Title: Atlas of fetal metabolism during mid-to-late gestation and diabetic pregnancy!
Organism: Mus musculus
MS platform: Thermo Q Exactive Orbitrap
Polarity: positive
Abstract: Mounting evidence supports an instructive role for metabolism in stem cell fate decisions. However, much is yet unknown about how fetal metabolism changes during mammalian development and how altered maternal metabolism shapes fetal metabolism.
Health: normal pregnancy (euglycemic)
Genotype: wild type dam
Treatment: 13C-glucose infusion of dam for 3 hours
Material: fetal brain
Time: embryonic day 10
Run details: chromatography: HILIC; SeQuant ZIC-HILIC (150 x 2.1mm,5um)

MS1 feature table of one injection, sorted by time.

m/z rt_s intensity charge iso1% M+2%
175.1806 757 1.4e5 - - -
175.1106 757 1.0e5 - - -
175.1454 757 1.0e5 1 9 -
175.0946 757 9.9e4 1 7 -
386.2061 757 5.5e4 1 18 -
175.1083 757 4.0e4 - - -
175.1290 757 3.8e4 - - -
166.0643 757 2.9e4 - - -
178.1288 757 2.0e4 - - -
212.0542 757 1.7e4 - - -
130.0975 757 1.6e4 - - -
394.1884 757 6.5e3 - - -
117.1388 757 6.3e3 - - -
259.0750 757 6.0e3 - - -
341.9414 757 5.9e3 - - -
200.1643 757 5.8e3 - - -
246.2425 757 5.3e3 - - -
220.1772 757 5.2e3 - - -
380.8940 757 5.0e3 - - -
123.0404 760 1.1e5 1 5 15
158.0923 760 8.0e4 - - -
219.0825 760 5.1e4 - - -
238.1144 760 4.0e4 - - -
70.0652 760 2.9e4 - - -
219.1083 760 2.3e4 - - -
163.0327 760 2.1e4 - - -
254.0920 760 2.1e4 - - -
237.0807 760 1.9e4 - - -
253.0959 760 1.4e4 - - -
124.0412 760 1.3e4 - - -
213.0745 760 1.2e4 - - -
295.0770 760 1.0e4 - - -
179.0903 760 9.9e3 - - -
276.0738 760 8.0e3 - - -
157.1084 760 6.5e3 - - -
190.9572 760 6.2e3 - - -
137.9802 760 5.9e3 - - -
244.0331 760 5.4e3 - - -
321.9128 760 4.8e3 - - -
167.0339 760 4.7e3 - - -
97.9917 764 4.1e4 - - -
175.1494 764 3.5e4 - - -
175.1339 764 3.1e4 - - -
165.0673 764 2.2e4 - - -
391.9599 764 1.7e4 - - -
244.9325 764 1.1e4 - - -
354.0353 764 7.6e3 - - -
185.1170 764 7.5e3 - - -
187.1076 764 7.0e3 - - -
295.9723 764 7.0e3 - - -
421.3209 764 6.9e3 - - -
284.9875 764 6.7e3 - - -
92.0710 764 6.0e3 - - -
235.0562 764 5.9e3 - - -
362.9274 764 5.9e3 - - -
205.0041 764 5.8e3 - - -
196.0393 764 5.7e3 - - -
153.0908 764 5.3e3 - - -
153.9577 764 5.2e3 - - -
266.9143 764 5.1e3 - - -
91.0544 764 4.7e3 - - -
187.1323 764 4.3e3 - - -
175.0558 767 1.0e5 1 11 -
212.0105 767 5.0e4 - - -
180.0442 767 4.2e4 - - -
175.1022 767 2.8e4 - - -
396.9154 767 1.6e4 - - -
322.9095 767 1.5e4 - - -
291.0680 767 1.5e4 - - -
212.0734 767 1.4e4 - - -
318.9380 767 1.2e4 - - -
176.1845 767 9.6e3 - - -
140.0211 767 7.5e3 - - -
206.1023 767 6.6e3 - - -
174.1489 767 5.7e3 - - -
136.0756 767 5.7e3 - - -
142.1226 767 5.2e3 - - -
231.1432 767 4.5e3 - - -
180.9039 767 4.3e3 - - -
115.0868 767 4.1e3 - - -
313.9827 770 1.6e4 - - -
175.1531 770 1.3e4 - - -
320.9685 770 8.5e3 - - -
304.9908 770 7.4e3 - - -
370.2328 770 7.0e3 - - -
198.9431 770 6.3e3 - - -
183.0978 770 5.0e3 - - -
113.0712 770 4.9e3 - - -
103.0870 770 4.9e3 - - -
250.1798 770 4.8e3 - - -
184.9659 770 4.7e3 - - -
134.0448 770 4.1e3 - - -
275.0905 774 2.3e4 - - -
400.8867 774 1.5e4 - - -
180.0616 774 1.1e4 - - -
262.9432 774 5.5e3 - - -
216.1594 774 4.4e3 - - -
303.9570 777 5.0e3 - - -
198.0073 777 4.6e3 - - -
175.1828 781 2.0e4 - - -
